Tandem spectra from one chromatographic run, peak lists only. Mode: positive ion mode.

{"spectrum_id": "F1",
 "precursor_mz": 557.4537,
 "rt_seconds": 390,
 "productMz": [189.1665, 191.0718, 213.1603, 226.0941, 227.1754, 239.2349, 240.2373, 255.2043, 313.2733, 445.3280, 465.3752, 483.3840, 484.3893, 557.4522],
 "intensity": [0.329, 0.240, 0.280, 0.174, 0.168, 0.417, 0.184, 0.193, 1.000, 0.172, 0.256, 0.312, 0.246, 0.647]}

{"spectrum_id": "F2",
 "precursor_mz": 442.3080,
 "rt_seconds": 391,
 "productMz": [187.1107, 223.1089, 265.1570, 266.1602, 343.2036, 344.2062, 362.1895],
 "intensity": [0.024, 0.027, 1.000, 0.211, 0.605, 0.151, 0.065]}

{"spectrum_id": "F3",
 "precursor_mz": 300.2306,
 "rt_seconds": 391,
 "productMz": [185.1339, 187.1463, 191.1077, 199.1434, 209.1313, 225.1621, 241.1585, 241.1909, 245.1455, 250.0864, 253.1907, 255.2062, 256.2097, 300.2315],
 "intensity": [0.221, 0.092, 0.123, 0.124, 0.098, 0.130, 0.131, 0.198, 0.090, 0.088, 0.138, 0.222, 0.092, 1.000]}

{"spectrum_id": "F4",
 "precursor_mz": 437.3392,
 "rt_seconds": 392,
 "productMz": [187.1501, 199.1436, 201.1637, 203.1751, 215.1760, 225.1698, 229.1937, 241.1893, 253.1964, 255.2074, 295.2419, 363.3013, 391.3326, 437.3448],
 "intensity": [0.352, 0.780, 0.838, 0.406, 0.411, 0.399, 0.471, 0.371, 0.627, 0.701, 0.315, 0.831, 1.000, 0.546]}

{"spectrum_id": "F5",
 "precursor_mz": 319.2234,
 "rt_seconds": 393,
 "productMz": [173.1303, 185.1338, 186.1372, 191.0129, 197.1339, 211.1487, 213.1616, 215.1387, 243.2077, 253.1933, 255.2145, 271.2041, 272.2069, 273.2232],
 "intensity": [0.401, 0.340, 0.341, 0.374, 0.349, 0.281, 0.328, 0.254, 1.000, 0.579, 0.281, 0.776, 0.340, 0.469]}

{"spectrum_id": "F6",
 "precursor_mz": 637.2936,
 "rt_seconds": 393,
 "productMz": [189.1631, 201.1586, 213.1638, 215.1794, 229.1911, 255.2102, 279.2383, 301.2116, 319.0796, 319.2224, 320.2274, 339.1880, 341.2057, 437.3391],
 "intensity": [0.029, 0.023, 0.028, 0.032, 0.023, 0.034, 0.025, 0.032, 0.024, 1.000, 0.129, 0.053, 0.136, 0.066]}

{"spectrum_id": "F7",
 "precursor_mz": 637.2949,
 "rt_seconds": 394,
 "productMz": [201.1678, 281.1041, 301.2191, 319.2232, 320.2288, 339.1892, 341.2122, 342.2062, 561.2108, 589.2094, 621.2260, 635.3458, 635.3870, 635.4253],
 "intensity": [0.113, 0.097, 0.163, 1.000, 0.093, 0.265, 0.125, 0.084, 0.171, 0.154, 0.200, 0.095, 0.092, 0.083]}

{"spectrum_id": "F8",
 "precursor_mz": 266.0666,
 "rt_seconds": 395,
 "productMz": [166.9884, 167.9941, 168.0466, 168.9960, 179.9899, 204.0845, 212.1083, 218.1057, 221.1493, 230.0229, 234.1104, 235.1460, 238.1205, 266.0692],
 "intensity": [0.149, 0.852, 0.126, 0.373, 0.104, 0.104, 0.119, 0.081, 0.113, 0.068, 0.115, 0.071, 0.121, 1.000]}

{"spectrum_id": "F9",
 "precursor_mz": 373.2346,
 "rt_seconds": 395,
 "productMz": [216.0966, 273.1933, 293.1150, 313.2253, 317.1767, 318.1773, 335.1873, 336.1924, 341.2080, 342.2129, 353.1999, 354.2087, 356.1123, 373.2360],
 "intensity": [0.094, 0.083, 0.081, 0.094, 0.378, 0.144, 1.000, 0.271, 0.165, 0.112, 0.597, 0.166, 0.100, 0.644]}

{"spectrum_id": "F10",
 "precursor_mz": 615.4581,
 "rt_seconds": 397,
 "productMz": [255.2140, 258.1478, 288.0105, 301.2127, 302.2209, 319.1274, 319.2246, 320.2255, 321.2032, 321.2509, 331.2167, 353.1975, 373.1915, 492.3878],
 "intensity": [0.024, 0.025, 0.023, 0.117, 0.058, 0.025, 1.000, 0.188, 0.025, 0.036, 0.026, 0.027, 0.022, 0.023]}

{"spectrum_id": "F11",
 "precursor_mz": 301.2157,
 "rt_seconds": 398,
 "productMz": [180.0918, 201.1249, 202.1773, 203.1066, 223.1122, 241.1964, 253.1512, 255.2089, 256.2221, 257.2254, 259.1662, 282.2781, 285.3024, 301.2137],
 "intensity": [0.145, 0.132, 0.125, 0.149, 0.263, 0.153, 0.165, 0.833, 0.132, 0.184, 0.201, 0.162, 0.130, 1.000]}

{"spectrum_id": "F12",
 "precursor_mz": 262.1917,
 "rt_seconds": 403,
 "productMz": [175.0737, 179.1060, 189.1286, 191.1065, 192.1100, 206.1297, 207.1385, 208.1414, 209.1467, 233.1871, 247.1685, 248.1772, 262.1893],
 "intensity": [0.028, 0.035, 0.021, 0.709, 0.143, 0.250, 1.000, 0.163, 0.027, 0.021, 0.345, 0.057, 0.159]}

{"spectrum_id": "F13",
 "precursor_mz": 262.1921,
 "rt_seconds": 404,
 "productMz": [178.0932, 179.1046, 191.1062, 192.1100, 206.1300, 207.1380, 208.1428, 219.1424, 219.1771, 220.1299, 231.1192, 233.1906, 247.1685, 248.1732],
 "intensity": [0.038, 0.074, 0.578, 0.171, 0.206, 1.000, 0.284, 0.025, 0.025, 0.025, 0.038, 0.029, 0.281, 0.055]}

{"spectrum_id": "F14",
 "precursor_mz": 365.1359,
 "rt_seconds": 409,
 "productMz": [171.1030, 229.0999, 232.1154, 233.1169, 234.1266, 246.1329, 255.2118, 283.0607, 288.1693, 330.1410, 341.1907, 349.1810, 362.1926, 363.1901],
 "intensity": [0.440, 0.336, 1.000, 0.788, 0.560, 0.881, 0.722, 0.340, 0.448, 0.359, 0.421, 0.332, 0.637, 0.606]}

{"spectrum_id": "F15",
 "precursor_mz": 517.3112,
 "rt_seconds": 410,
 "productMz": [211.1339, 212.1366, 229.1442, 235.1687, 289.1235, 311.2222, 321.1679, 329.2353, 339.1762, 432.3451, 433.3297, 439.2626, 514.4027, 515.4060],
 "intensity": [1.000, 0.148, 0.457, 0.064, 0.103, 0.091, 0.073, 0.156, 0.083, 0.078, 0.127, 0.080, 0.160, 0.099]}

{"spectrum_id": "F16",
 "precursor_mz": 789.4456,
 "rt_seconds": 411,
 "productMz": [221.1371, 248.1182, 257.2337, 295.2325, 317.2070, 351.1837, 355.2238, 363.1434, 369.1974, 408.2040, 451.1957, 495.2237, 557.3607, 789.4437],
 "intensity": [0.014, 0.014, 0.014, 0.013, 0.031, 0.045, 0.013, 0.013, 0.047, 0.013, 0.013, 0.050, 0.013, 1.000]}

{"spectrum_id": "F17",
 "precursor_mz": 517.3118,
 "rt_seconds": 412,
 "productMz": [193.1209, 199.1468, 203.1751, 211.1345, 212.1364, 218.1273, 223.1355, 229.1490, 230.1487, 375.2950, 432.3240, 502.3896, 514.3959, 515.3111],
 "intensity": [0.196, 0.231, 0.145, 1.000, 0.443, 0.167, 0.139, 0.370, 0.201, 0.145, 0.228, 0.138, 0.218, 0.316]}

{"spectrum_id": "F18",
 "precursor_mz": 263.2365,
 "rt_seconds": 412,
 "productMz": [184.1258, 191.1053, 204.1038, 207.0933, 208.0967, 209.0883, 210.0968, 229.0988, 230.1158, 233.0948, 246.2103, 248.1228],
 "intensity": [0.091, 0.112, 0.083, 1.000, 0.320, 0.094, 0.100, 0.075, 0.084, 0.109, 0.084, 0.099]}

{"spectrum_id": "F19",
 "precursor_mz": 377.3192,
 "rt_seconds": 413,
 "productMz": [177.1710, 202.0806, 213.1631, 227.1061, 229.0964, 232.1247, 236.1659, 244.1132, 251.1772, 253.1934, 262.9920, 266.1172, 286.1063, 377.3174],
 "intensity": [0.532, 0.491, 0.514, 0.582, 0.509, 0.495, 0.654, 0.468, 1.000, 1.000, 0.527, 0.468, 0.577, 0.518]}

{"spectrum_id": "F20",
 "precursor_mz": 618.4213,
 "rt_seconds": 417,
 "productMz": [317.2051, 319.2131, 321.1846, 321.2396, 322.2423, 402.3302, 408.3430, 412.3049, 420.3471, 421.3454, 438.3575, 439.3597, 513.3213, 616.4304],
 "intensity": [0.178, 0.072, 0.050, 1.000, 0.179, 0.046, 0.102, 0.043, 0.115, 0.042, 0.127, 0.096, 0.042, 0.056]}

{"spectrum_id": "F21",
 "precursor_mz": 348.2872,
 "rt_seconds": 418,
 "productMz": [173.1398, 179.9907, 183.1124, 191.0875, 216.0918, 216.1727, 218.0961, 219.1061, 220.1082, 229.1955, 231.1162, 261.1072, 280.1598, 328.0756],
 "intensity": [0.156, 0.174, 0.144, 0.132, 0.199, 0.140, 0.283, 1.000, 0.257, 0.156, 0.193, 0.125, 0.142, 0.128]}

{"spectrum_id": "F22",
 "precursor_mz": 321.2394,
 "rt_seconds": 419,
 "productMz": [184.1201, 189.1330, 193.1282, 199.1457, 201.1628, 204.1612, 222.1430, 227.1837, 229.2038, 271.2099, 273.2166, 301.2127, 304.1920, 319.2193],
 "intensity": [0.224, 0.183, 0.202, 1.000, 0.337, 0.181, 0.206, 0.206, 0.230, 0.191, 0.780, 0.243, 0.436, 0.391]}

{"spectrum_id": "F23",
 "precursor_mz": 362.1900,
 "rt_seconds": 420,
 "productMz": [183.0801, 195.0781, 217.0860, 218.0922, 219.1000, 229.1021, 230.0938, 233.1180, 244.1129, 245.1180, 246.1284, 286.1640, 360.1787, 362.1906],
 "intensity": [0.037, 0.018, 0.049, 0.028, 0.035, 0.017, 0.029, 0.028, 0.051, 0.042, 0.063, 0.027, 0.016, 1.000]}

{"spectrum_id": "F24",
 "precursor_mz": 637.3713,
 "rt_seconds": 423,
 "productMz": [301.1410, 313.2156, 319.2249, 341.2064, 342.2148, 348.2878, 357.3071, 359.2199, 360.2168, 455.3591, 519.3287, 579.3380, 635.3977, 637.3726],
 "intensity": [0.479, 0.090, 0.136, 1.000, 0.278, 0.267, 0.191, 0.363, 0.100, 0.085, 0.072, 0.104, 0.086, 0.082]}

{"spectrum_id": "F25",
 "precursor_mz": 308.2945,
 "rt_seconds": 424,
 "productMz": [182.1530, 188.1584, 203.1859, 207.1376, 218.1449, 253.1191, 255.1393, 255.2103, 266.2820, 269.1826, 273.2166, 276.3269, 294.1406, 308.2910],
 "intensity": [0.242, 0.150, 0.138, 0.161, 0.153, 0.614, 1.000, 0.193, 0.192, 0.152, 0.198, 0.217, 0.144, 0.551]}

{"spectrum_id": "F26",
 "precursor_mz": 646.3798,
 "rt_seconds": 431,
 "productMz": [173.0795, 211.1310, 212.1345, 229.1429, 231.0771, 255.1627, 256.1644, 401.2147, 402.2185, 403.2154, 483.2963, 611.3355, 629.3594, 630.3648],
 "intensity": [0.182, 0.273, 0.101, 0.184, 0.080, 0.253, 0.105, 1.000, 0.216, 0.073, 0.167, 0.105, 0.456, 0.127]}

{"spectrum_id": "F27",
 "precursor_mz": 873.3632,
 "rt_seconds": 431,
 "productMz": [404.1856, 405.1902, 448.1756, 449.1792, 450.1766],
 "intensity": [0.102, 0.022, 1.000, 0.205, 0.060]}

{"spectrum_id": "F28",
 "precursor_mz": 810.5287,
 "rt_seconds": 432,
 "productMz": [268.2959, 292.2978, 310.3111, 311.3070, 312.3131, 353.3162, 385.3416, 386.3443, 387.3479, 448.1739],
 "intensity": [0.038, 0.032, 0.182, 0.149, 0.043, 0.025, 1.000, 0.228, 0.021, 0.042]}

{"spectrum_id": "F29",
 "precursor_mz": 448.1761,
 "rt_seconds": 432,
 "productMz": [175.1108, 185.1350, 191.1067, 201.1303, 229.1633, 287.1985, 288.2033, 404.1870, 405.1924, 406.1891, 409.3517, 427.3560, 446.3545, 448.1743],
 "intensity": [0.038, 0.035, 0.034, 0.036, 0.038, 0.058, 0.044, 0.749, 0.129, 0.045, 0.046, 0.048, 0.036, 1.000]}

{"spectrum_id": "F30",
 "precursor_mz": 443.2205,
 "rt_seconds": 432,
 "productMz": [191.1062, 210.0577, 228.0705, 241.1939, 269.1904, 272.0596, 287.1979, 315.2326, 325.2548, 382.2011, 383.2066, 391.3282, 409.3481, 427.3535],
 "intensity": [0.213, 0.351, 0.534, 0.167, 0.278, 1.000, 0.213, 0.155, 0.173, 0.561, 0.136, 0.138, 0.243, 0.317]}

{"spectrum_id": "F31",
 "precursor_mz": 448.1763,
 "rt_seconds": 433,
 "productMz": [173.1327, 201.1669, 232.0384, 269.1864, 270.1910, 287.2028, 288.2022, 300.0490, 404.1862, 405.1894, 406.1908, 409.3403, 446.3633, 448.1765],
 "intensity": [0.026, 0.036, 0.045, 0.022, 0.028, 0.032, 0.019, 0.030, 0.814, 0.176, 0.038, 0.037, 0.020, 1.000]}

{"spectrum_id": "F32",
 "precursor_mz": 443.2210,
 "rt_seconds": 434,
 "productMz": [184.0425, 210.0588, 213.1651, 228.0673, 231.1125, 272.0591, 273.0609, 317.1736, 382.2043, 393.1995, 409.3453, 425.3062, 427.3576, 428.3628],
 "intensity": [0.102, 0.157, 0.122, 0.199, 0.106, 1.000, 0.176, 0.106, 0.253, 0.134, 0.202, 0.103, 0.226, 0.117]}

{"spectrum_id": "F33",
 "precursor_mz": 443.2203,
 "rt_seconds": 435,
 "productMz": [184.0401, 210.0569, 228.0686, 254.1777, 269.1851, 272.0588, 273.0614, 287.2066, 298.2316, 382.2050, 383.2073, 409.3412, 425.3062, 427.3557],
 "intensity": [0.247, 0.235, 0.193, 0.139, 0.136, 1.000, 0.235, 0.220, 0.156, 0.285, 0.170, 0.202, 0.141, 0.212]}

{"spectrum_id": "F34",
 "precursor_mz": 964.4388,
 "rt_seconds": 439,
 "productMz": [241.1088, 242.1077, 259.1137, 327.1422, 345.1510, 413.1885, 431.1938, 448.1724, 449.1737, 507.4034, 539.3224, 541.3766, 962.6190, 964.4297],
 "intensity": [1.000, 0.265, 0.241, 0.967, 0.521, 0.280, 0.217, 0.152, 0.341, 0.157, 0.152, 0.369, 0.188, 0.165]}

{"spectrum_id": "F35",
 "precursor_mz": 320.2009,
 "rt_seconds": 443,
 "productMz": [171.0644, 185.1351, 187.1467, 193.1254, 198.1424, 199.0601, 199.1496, 205.1564, 209.0929, 224.0773, 225.1283, 255.2116, 265.1840, 303.2094],
 "intensity": [0.244, 0.345, 0.221, 0.221, 0.199, 0.154, 0.443, 0.247, 0.219, 0.216, 0.365, 1.000, 0.207, 0.161]}

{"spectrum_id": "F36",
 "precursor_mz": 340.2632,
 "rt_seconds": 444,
 "productMz": [173.1265, 182.1051, 183.1267, 187.1404, 211.1425, 224.1876, 240.1790, 258.1846, 259.1890, 283.2644, 311.2350, 321.2278, 325.2207, 340.2635],
 "intensity": [0.021, 0.022, 0.023, 0.019, 0.022, 0.019, 0.020, 0.625, 0.182, 0.044, 0.020, 0.022, 0.026, 1.000]}

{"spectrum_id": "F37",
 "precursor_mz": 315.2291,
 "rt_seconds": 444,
 "productMz": [181.0591, 193.1001, 196.0880, 197.1259, 207.0807, 209.0612, 210.0689, 211.1529, 224.1559, 237.0956, 239.1062, 267.1151, 303.1537, 315.2291],
 "intensity": [0.117, 0.127, 0.075, 0.088, 0.073, 0.074, 0.086, 0.109, 0.075, 0.109, 0.136, 0.078, 0.076, 1.000]}

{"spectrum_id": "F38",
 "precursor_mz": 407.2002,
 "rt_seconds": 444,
 "productMz": [175.1475, 191.1437, 214.0998, 225.0879, 239.1429, 240.1546, 251.1065, 251.1741, 252.1125, 303.1377, 304.1424, 329.1540, 405.2240, 407.1987],
 "intensity": [0.122, 0.312, 0.145, 0.162, 0.181, 0.100, 1.000, 0.179, 0.228, 0.453, 0.217, 0.438, 0.109, 0.245]}

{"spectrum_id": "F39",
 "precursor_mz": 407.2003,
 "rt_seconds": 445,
 "productMz": [191.1478, 195.1140, 208.0827, 225.0925, 226.0888, 233.0922, 247.1443, 251.1082, 289.1954, 303.1366, 304.1455, 329.1524, 330.1543, 407.2056],
 "intensity": [0.141, 0.168, 0.138, 0.452, 0.158, 0.127, 0.171, 1.000, 0.153, 0.958, 0.226, 0.336, 0.127, 0.211]}

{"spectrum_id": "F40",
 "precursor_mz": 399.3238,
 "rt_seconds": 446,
 "productMz": [183.1158, 190.1321, 193.1000, 201.1597, 202.1765, 225.1665, 229.1080, 252.1705, 253.1934, 257.1583, 257.2345, 273.2189, 318.2441, 325.3700],
 "intensity": [0.378, 0.385, 1.000, 0.563, 0.455, 0.485, 0.426, 0.396, 0.411, 0.459, 0.404, 0.589, 0.666, 0.441]}

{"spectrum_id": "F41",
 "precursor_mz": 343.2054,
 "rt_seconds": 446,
 "productMz": [181.1011, 187.1104, 191.1444, 192.1083, 192.1496, 195.1138, 202.1064, 218.1148, 223.1090, 235.1174, 250.1360, 265.1582, 266.1607, 341.2624],
 "intensity": [0.154, 0.217, 0.150, 0.109, 0.078, 0.081, 0.075, 0.125, 0.075, 0.126, 0.134, 1.000, 0.432, 0.076]}

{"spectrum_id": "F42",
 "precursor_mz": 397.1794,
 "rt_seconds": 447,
 "productMz": [167.0848, 171.1200, 173.1337, 190.0984, 193.1053, 195.1134, 205.1000, 221.0969, 229.1595, 237.1497, 265.1716, 273.2081, 358.1613, 395.2501],
 "intensity": [0.376, 0.193, 0.171, 0.207, 0.699, 0.171, 0.171, 1.000, 0.198, 0.191, 0.191, 0.208, 0.174, 0.321]}

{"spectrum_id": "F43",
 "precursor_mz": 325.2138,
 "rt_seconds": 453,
 "productMz": [197.1903, 200.0609, 219.2141, 224.1241, 225.1675, 264.2604, 266.0688, 273.2550, 277.0974, 285.2777, 310.3155, 321.1209, 323.2367, 325.2111],
 "intensity": [0.509, 0.766, 0.491, 0.431, 0.539, 0.491, 0.449, 0.485, 0.467, 0.467, 0.629, 0.503, 0.437, 1.000]}

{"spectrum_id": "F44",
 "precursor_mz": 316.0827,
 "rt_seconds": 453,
 "productMz": [166.9859, 167.9926, 179.9893, 183.1271, 203.1728, 239.1108, 240.1106, 255.1180, 260.0200, 261.0243, 262.0228, 299.0455, 314.2897, 316.0835],
 "intensity": [0.132, 0.080, 0.089, 0.096, 0.081, 0.221, 0.086, 0.075, 1.000, 0.164, 0.199, 0.082, 0.102, 0.355]}

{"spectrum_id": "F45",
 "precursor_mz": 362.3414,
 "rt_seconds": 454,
 "productMz": [187.1470, 189.1606, 196.1667, 203.1761, 217.1007, 219.1192, 245.0966, 245.2301, 246.2274, 263.2362, 280.2677, 283.2643, 340.3187, 362.3370],
 "intensity": [0.148, 0.160, 0.236, 0.152, 0.170, 0.138, 0.185, 0.328, 0.276, 0.384, 0.365, 0.315, 0.309, 1.000]}

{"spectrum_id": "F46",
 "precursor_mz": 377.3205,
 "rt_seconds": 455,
 "productMz": [211.1422, 222.0381, 223.1447, 248.1060, 250.0365, 251.1758, 252.1842, 293.2300, 294.1429, 313.2055, 344.1533, 359.2089, 362.3382, 377.3173],
 "intensity": [0.177, 0.288, 0.232, 0.234, 0.192, 0.294, 0.265, 0.179, 0.460, 0.256, 0.199, 0.213, 0.190, 1.000]}

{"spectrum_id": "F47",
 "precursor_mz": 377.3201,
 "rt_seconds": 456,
 "productMz": [173.1313, 209.1233, 211.1488, 231.1122, 243.1160, 247.1140, 248.1046, 252.1851, 263.2335, 279.1365, 294.1487, 359.2915, 362.3368, 377.3154],
 "intensity": [0.168, 0.235, 0.293, 0.164, 0.218, 0.188, 0.318, 0.233, 0.164, 1.000, 0.242, 0.150, 0.150, 0.770]}

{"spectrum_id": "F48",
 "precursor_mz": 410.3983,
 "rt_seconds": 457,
 "productMz": [201.1594, 213.1743, 215.1831, 227.1750, 245.2277, 258.1910, 268.3029, 292.2971, 307.2072, 311.3260, 375.2777, 395.3660, 408.3565, 410.3973],
 "intensity": [0.227, 0.252, 0.207, 0.190, 0.205, 0.192, 0.222, 0.237, 0.272, 0.252, 0.203, 0.496, 0.410, 1.000]}

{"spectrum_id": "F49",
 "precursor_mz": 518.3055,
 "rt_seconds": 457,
 "productMz": [188.1464, 189.1459, 195.1227, 228.1013, 254.1166, 287.1448, 308.2021, 310.1801, 311.1868, 336.1905, 391.2032, 414.2426, 415.2504, 477.3306],
 "intensity": [0.551, 0.092, 0.139, 0.347, 0.087, 0.119, 0.094, 0.387, 0.145, 0.102, 0.163, 1.000, 0.329, 0.133]}

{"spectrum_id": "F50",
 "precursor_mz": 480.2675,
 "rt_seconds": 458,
 "productMz": [181.9746, 199.9915, 231.1286, 244.1092, 245.1538, 258.1293, 326.1487, 409.3460, 415.3245, 477.2931, 477.3379, 478.2611, 478.3432, 480.2676],
 "intensity": [0.065, 0.052, 0.054, 0.050, 0.062, 0.082, 0.049, 0.094, 0.057, 0.055, 0.089, 0.077, 0.091, 1.000]}

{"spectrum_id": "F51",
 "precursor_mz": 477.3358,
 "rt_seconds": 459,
 "productMz": [187.0678, 187.1484, 197.1307, 211.1420, 213.1678, 219.0900, 246.1278, 289.0950, 306.2213, 415.3397, 425.2994, 444.3474, 475.3371, 477.3309],
 "intensity": [0.186, 0.287, 0.151, 0.163, 0.161, 0.133, 0.161, 0.161, 0.134, 0.156, 0.145, 0.178, 0.138, 1.000]}

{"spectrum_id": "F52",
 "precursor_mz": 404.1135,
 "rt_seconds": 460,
 "productMz": [178.0828, 199.1502, 223.1130, 237.1297, 265.0557, 275.2369, 300.0542, 356.1187, 359.1897, 370.1267, 371.1427, 372.1359, 402.3340, 404.1142],
 "intensity": [0.224, 0.230, 0.358, 0.313, 0.799, 0.224, 0.477, 0.218, 0.309, 0.355, 0.432, 0.261, 0.743, 1.000]}

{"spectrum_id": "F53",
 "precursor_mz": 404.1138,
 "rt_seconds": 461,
 "productMz": [177.0669, 191.0985, 209.1326, 211.0960, 211.1152, 215.1430, 237.1463, 238.0993, 275.2407, 320.2551, 326.0610, 359.2503, 402.3309, 404.1128],
 "intensity": [0.168, 0.182, 0.292, 0.165, 0.279, 0.161, 0.184, 0.366, 0.394, 0.165, 0.235, 0.153, 1.000, 0.453]}

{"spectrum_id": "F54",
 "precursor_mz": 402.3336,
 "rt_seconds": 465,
 "productMz": [174.0679, 193.1517, 197.1381, 233.1300, 245.1891, 255.1347, 257.2329, 290.0968, 296.1025, 303.2439, 357.2027, 395.2119, 400.3140, 402.3319],
 "intensity": [0.041, 0.040, 0.040, 0.035, 0.049, 0.040, 0.040, 0.039, 0.034, 0.039, 0.034, 0.047, 0.219, 1.000]}

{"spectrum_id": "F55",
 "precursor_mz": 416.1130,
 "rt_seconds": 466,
 "productMz": [167.9914, 168.9991, 169.9887, 187.1507, 191.1064, 210.1052, 225.1250, 229.1009, 231.0850, 316.2218, 362.1221, 413.2226, 414.2771, 414.4127],
 "intensity": [1.000, 0.244, 0.304, 0.236, 0.233, 0.206, 0.197, 0.186, 0.206, 0.315, 0.436, 0.179, 0.190, 0.227]}

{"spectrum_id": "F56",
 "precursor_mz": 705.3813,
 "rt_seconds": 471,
 "productMz": [184.0736, 307.2009, 400.3132, 407.2581, 419.1956, 420.2012, 421.2178, 441.2771, 625.3124, 702.5209, 703.3868, 703.4210, 703.4570, 705.3792],
 "intensity": [0.104, 0.063, 0.034, 0.034, 0.092, 0.034, 0.038, 0.037, 0.069, 0.036, 0.043, 0.041, 0.062, 1.000]}

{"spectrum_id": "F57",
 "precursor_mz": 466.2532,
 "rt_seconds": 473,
 "productMz": [183.1171, 206.1141, 224.1306, 244.1107, 249.0713, 253.1173, 261.2211, 269.1128, 287.0120, 295.1674, 303.1193, 305.0254, 362.3399, 466.2511],
 "intensity": [0.016, 0.021, 0.019, 0.125, 0.017, 0.022, 0.015, 0.015, 0.017, 0.017, 0.016, 0.016, 0.015, 1.000]}

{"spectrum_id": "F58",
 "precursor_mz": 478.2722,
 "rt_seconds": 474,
 "productMz": [190.1688, 198.0743, 217.0991, 228.0898, 244.1120, 245.0928, 263.1078, 313.0580, 361.1714, 367.0200, 412.3669, 461.3457, 476.2274, 476.3315],
 "intensity": [0.248, 0.227, 1.000, 0.244, 0.454, 0.239, 0.319, 0.375, 0.274, 0.213, 0.460, 0.244, 0.274, 0.235]}

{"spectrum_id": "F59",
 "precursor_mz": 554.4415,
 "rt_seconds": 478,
 "productMz": [283.2638, 284.2657, 340.3212, 341.3236, 342.3277, 366.3397, 367.3367, 368.3443, 554.4379],
 "intensity": [0.390, 0.093, 1.000, 0.234, 0.040, 0.065, 0.029, 0.022, 0.073]}

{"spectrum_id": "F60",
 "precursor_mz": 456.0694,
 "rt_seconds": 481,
 "productMz": [179.9938, 180.9987, 182.0093, 191.9937, 207.0048, 208.0058, 255.0938, 256.0999, 257.1091, 272.0547, 289.0827, 290.0869, 291.0759, 312.9933],
 "intensity": [0.320, 0.067, 0.087, 0.129, 0.780, 0.078, 0.223, 0.106, 0.070, 0.258, 1.000, 0.242, 0.073, 0.060]}

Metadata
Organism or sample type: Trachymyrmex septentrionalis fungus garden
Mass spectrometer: maXis
Sample: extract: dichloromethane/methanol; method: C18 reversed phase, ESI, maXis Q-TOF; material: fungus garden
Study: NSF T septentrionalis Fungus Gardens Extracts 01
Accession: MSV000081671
